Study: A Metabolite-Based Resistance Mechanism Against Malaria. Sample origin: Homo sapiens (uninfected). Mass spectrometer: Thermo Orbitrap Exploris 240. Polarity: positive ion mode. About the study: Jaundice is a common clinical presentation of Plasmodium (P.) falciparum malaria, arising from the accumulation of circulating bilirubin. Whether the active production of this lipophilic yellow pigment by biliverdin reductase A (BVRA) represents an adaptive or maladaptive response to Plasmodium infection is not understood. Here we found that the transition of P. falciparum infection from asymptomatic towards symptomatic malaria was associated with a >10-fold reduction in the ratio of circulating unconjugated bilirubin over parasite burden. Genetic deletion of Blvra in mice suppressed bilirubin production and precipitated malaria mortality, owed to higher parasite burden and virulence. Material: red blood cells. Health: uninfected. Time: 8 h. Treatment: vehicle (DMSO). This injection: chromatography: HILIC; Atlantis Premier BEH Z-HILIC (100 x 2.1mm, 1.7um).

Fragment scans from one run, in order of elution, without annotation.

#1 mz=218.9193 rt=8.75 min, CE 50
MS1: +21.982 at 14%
ms2 = [(82.945,100),(53.676,54),(60.354,49),(142.057,49),(148.521,48),(149.094,48),(141.667,46)]

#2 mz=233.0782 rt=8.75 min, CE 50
ms2 = [(96.922,100),(57.499,38),(199.354,35),(58.421,35),(94.490,33)]

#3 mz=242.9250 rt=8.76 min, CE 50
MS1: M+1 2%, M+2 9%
ms2 = [(65.105,100),(83.747,99),(58.523,98),(65.043,96),(177.074,94)]

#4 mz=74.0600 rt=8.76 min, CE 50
ms2 = [(46.065,100),(74.060,8)]

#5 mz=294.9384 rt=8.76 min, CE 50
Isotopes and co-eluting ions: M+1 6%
ms2 = [(90.976,100),(70.576,81),(55.183,79),(167.884,76),(194.739,73),(66.839,71),(72.119,71),(54.886,70),(83.306,66)]

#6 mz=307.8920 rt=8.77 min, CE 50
ms2 = [(90.977,100),(120.865,66),(131.519,64),(115.526,63),(64.903,63),(62.265,57),(62.414,56),(80.188,56),(254.429,56),(181.556,53),(84.510,51)]

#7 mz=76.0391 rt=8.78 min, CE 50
ms2 = [(48.585,100),(51.294,95),(54.812,87),(41.497,87)]

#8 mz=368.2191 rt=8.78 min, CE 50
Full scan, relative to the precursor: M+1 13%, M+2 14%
ms2 = [(54.971,100),(234.085,86),(322.979,83),(162.983,76)]

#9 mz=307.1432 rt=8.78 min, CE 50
ms2 = [(261.139,100),(90.977,77),(95.943,77),(82.054,68),(136.000,65)]

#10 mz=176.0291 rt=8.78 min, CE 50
ms2 = [(117.055,100),(89.901,56),(176.030,53),(110.900,51)]

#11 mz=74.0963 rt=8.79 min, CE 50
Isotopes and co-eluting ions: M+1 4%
ms2 = [(74.096,100),(46.065,11)]

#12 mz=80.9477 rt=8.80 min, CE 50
ms2 = [(80.948,100),(62.076,91),(55.915,91),(65.651,86)]

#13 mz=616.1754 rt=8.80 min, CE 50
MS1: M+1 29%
ms2 = [(498.151,100),(616.173,93),(557.164,83),(497.142,59),(483.132,26),(130.146,17),(499.470,17),(245.910,16),(601.092,15)]

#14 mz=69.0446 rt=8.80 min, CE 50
ms2 = [(69.045,100)]

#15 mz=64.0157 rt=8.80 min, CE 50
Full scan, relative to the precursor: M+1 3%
ms2 = [(64.015,100),(61.766,80),(57.174,77),(61.564,76),(40.297,74)]

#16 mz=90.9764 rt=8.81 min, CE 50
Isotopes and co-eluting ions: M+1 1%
ms2 = [(40.691,100),(53.872,94)]

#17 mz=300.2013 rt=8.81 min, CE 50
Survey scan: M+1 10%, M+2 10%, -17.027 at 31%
ms2 = [(89.060,100),(89.173,97),(74.322,91),(52.812,89),(191.667,85),(193.144,85),(56.123,79)]

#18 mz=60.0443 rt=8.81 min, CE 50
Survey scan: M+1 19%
ms2 = [(60.044,100),(43.018,35),(42.034,3)]

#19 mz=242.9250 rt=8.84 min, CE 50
ms2 = [(134.923,100),(63.145,97)]

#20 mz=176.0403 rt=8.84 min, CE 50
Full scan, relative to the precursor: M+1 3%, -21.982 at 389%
ms2 = [(134.019,100),(86.993,40),(60.081,26),(176.042,19),(99.043,17),(52.054,16),(62.981,15)]

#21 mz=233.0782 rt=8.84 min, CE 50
ms2 = [(64.802,100),(190.914,86),(104.533,80)]

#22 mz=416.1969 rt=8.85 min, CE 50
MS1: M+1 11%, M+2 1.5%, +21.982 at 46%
ms2 = [(136.048,100),(154.059,85),(203.941,27),(187.165,26)]

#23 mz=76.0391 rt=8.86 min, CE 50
ms2 = [(76.039,100),(42.955,95),(56.964,78)]

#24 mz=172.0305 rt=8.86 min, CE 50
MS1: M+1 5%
ms2 = [(40.961,100),(56.567,20),(60.777,19),(46.906,18),(143.914,18),(132.609,17),(61.338,17),(79.375,17),(80.865,17),(100.381,17),(101.587,17),(84.721,17)]

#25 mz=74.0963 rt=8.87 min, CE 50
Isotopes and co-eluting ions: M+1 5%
ms2 = [(74.096,100),(46.065,10)]

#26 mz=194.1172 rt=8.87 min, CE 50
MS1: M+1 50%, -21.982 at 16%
ms2 = [(135.044,100),(194.117,52),(58.065,22),(107.049,19)]

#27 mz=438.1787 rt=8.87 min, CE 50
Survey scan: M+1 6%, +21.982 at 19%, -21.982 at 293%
ms2 = [(176.041,100),(134.019,30),(158.028,7),(315.964,7),(265.768,6),(220.930,6)]

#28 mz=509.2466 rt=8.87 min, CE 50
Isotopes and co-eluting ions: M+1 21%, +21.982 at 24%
ms2 = [(247.109,100),(179.319,27),(336.594,27),(144.994,26),(58.248,23),(304.008,23)]

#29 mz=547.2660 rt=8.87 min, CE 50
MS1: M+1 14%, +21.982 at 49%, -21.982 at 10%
ms2 = [(136.048,100),(94.078,78),(223.282,66),(97.018,62),(534.864,60),(99.872,58),(171.184,56)]

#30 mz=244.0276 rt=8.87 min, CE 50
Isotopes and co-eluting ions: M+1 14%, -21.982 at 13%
ms2 = [(176.040,100),(134.020,45),(107.841,45),(158.337,42),(128.240,42)]

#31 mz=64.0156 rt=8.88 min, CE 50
ms2 = [(53.273,100)]

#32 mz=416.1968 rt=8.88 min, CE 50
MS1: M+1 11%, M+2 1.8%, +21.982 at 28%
ms2 = [(136.049,100),(154.058,100),(316.697,93),(173.904,86),(229.873,86),(87.058,80),(118.155,79)]

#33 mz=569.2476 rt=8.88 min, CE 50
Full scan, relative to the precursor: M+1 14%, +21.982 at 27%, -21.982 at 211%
ms2 = [(176.040,100),(247.794,31),(125.017,28),(96.070,27),(216.927,27),(214.887,27),(166.858,27)]

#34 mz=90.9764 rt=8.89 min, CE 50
ms2 = [(44.050,100),(43.467,82),(45.053,73)]

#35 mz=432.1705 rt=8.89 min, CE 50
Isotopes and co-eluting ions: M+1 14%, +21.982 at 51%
ms2 = [(246.802,100),(74.834,95),(51.240,94),(163.944,93),(94.554,93),(109.200,90),(140.331,87),(84.831,85)]

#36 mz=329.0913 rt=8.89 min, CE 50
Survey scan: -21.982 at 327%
ms2 = [(176.041,100),(134.018,54),(306.007,9),(112.951,8)]

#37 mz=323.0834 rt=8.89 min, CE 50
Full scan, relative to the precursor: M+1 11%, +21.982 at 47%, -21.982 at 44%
ms2 = [(192.014,100),(276.505,75),(55.840,69),(65.127,67),(163.869,66),(114.873,63),(51.468,62),(225.564,61),(60.340,60),(163.604,59)]

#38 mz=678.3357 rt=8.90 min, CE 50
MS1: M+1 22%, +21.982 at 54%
ms2 = [(154.059,100),(136.049,80),(307.731,26),(500.878,25)]

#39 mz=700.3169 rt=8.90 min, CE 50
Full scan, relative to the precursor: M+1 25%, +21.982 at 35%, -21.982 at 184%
ms2 = [(176.040,100),(134.019,27),(115.113,19),(657.122,18),(270.709,18)]

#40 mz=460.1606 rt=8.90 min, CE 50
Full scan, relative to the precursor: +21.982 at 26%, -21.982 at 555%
ms2 = [(176.041,100),(134.019,58),(95.258,19),(185.617,19),(142.660,19),(114.578,18),(65.550,18),(160.531,18),(132.245,17)]

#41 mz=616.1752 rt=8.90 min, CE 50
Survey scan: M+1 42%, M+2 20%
ms2 = [(616.177,100),(498.150,90),(557.164,90),(497.145,49),(390.307,17),(377.384,16),(151.046,15)]

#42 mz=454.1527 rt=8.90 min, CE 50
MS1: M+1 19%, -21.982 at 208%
ms2 = [(192.015,100),(298.299,42),(195.164,36),(85.284,36),(60.555,36)]

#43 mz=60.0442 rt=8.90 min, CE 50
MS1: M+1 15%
ms2 = [(60.044,100),(43.018,36),(42.034,3),(48.203,1),(43.632,1),(41.306,1)]

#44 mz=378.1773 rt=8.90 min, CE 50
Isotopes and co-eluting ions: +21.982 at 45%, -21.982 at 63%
ms2 = [(247.109,100),(144.993,54),(302.095,43),(177.018,41),(65.083,40)]

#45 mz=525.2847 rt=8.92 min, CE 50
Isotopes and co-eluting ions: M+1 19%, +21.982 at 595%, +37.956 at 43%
ms2 = [(132.077,100),(321.830,58),(272.985,49),(77.032,49)]

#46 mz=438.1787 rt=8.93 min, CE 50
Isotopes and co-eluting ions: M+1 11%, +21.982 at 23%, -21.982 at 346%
ms2 = [(176.041,100),(134.019,64),(288.260,48),(259.221,44)]

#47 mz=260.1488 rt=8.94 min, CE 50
ms2 = [(145.300,100),(147.359,95),(68.074,94),(51.041,94),(97.533,92),(67.248,92),(70.310,90),(86.478,88),(77.130,88),(115.366,85),(146.276,76)]

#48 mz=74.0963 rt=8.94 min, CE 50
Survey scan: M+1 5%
ms2 = [(74.096,100),(46.065,12)]

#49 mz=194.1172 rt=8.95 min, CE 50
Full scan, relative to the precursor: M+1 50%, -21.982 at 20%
ms2 = [(135.044,100),(194.117,46),(58.065,27),(107.049,21)]

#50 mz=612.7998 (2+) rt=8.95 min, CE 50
ms2 = [(230.876,100),(733.979,80),(177.349,69)]

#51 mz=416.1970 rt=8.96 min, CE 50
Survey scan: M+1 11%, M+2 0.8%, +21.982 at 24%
ms2 = [(136.048,100),(154.059,85),(105.970,13),(325.051,12)]

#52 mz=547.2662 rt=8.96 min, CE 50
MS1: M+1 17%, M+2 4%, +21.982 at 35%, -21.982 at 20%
ms2 = [(154.059,100),(136.048,82),(290.096,38),(68.940,38),(147.163,37)]

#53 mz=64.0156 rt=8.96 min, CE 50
ms2 = [(61.815,100),(47.126,78)]

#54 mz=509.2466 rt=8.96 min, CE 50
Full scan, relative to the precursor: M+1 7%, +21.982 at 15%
ms2 = [(247.109,100),(228.431,40),(178.173,38),(95.669,38),(208.835,35)]

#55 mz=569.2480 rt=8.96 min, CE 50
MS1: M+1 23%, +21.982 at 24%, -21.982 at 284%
ms2 = [(176.041,100),(134.020,39),(310.932,29),(187.920,26)]

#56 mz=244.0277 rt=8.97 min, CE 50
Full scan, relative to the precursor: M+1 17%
ms2 = [(176.041,100),(134.019,99),(151.027,77),(242.013,74)]

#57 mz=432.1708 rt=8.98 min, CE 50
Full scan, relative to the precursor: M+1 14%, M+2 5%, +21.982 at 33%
ms2 = [(75.154,100),(170.386,98),(57.219,97)]

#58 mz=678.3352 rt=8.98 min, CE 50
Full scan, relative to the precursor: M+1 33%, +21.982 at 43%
ms2 = [(154.058,100),(136.049,63),(228.431,32),(230.232,25),(125.215,21),(89.273,21)]

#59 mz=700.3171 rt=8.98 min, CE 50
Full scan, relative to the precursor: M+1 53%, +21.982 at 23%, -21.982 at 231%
ms2 = [(176.040,100),(134.019,32),(307.110,18),(185.783,17),(543.180,16),(657.872,15)]

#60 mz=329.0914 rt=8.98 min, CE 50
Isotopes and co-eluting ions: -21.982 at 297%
ms2 = [(176.040,100),(134.019,48),(86.993,14),(158.030,9),(103.957,9),(303.703,8)]
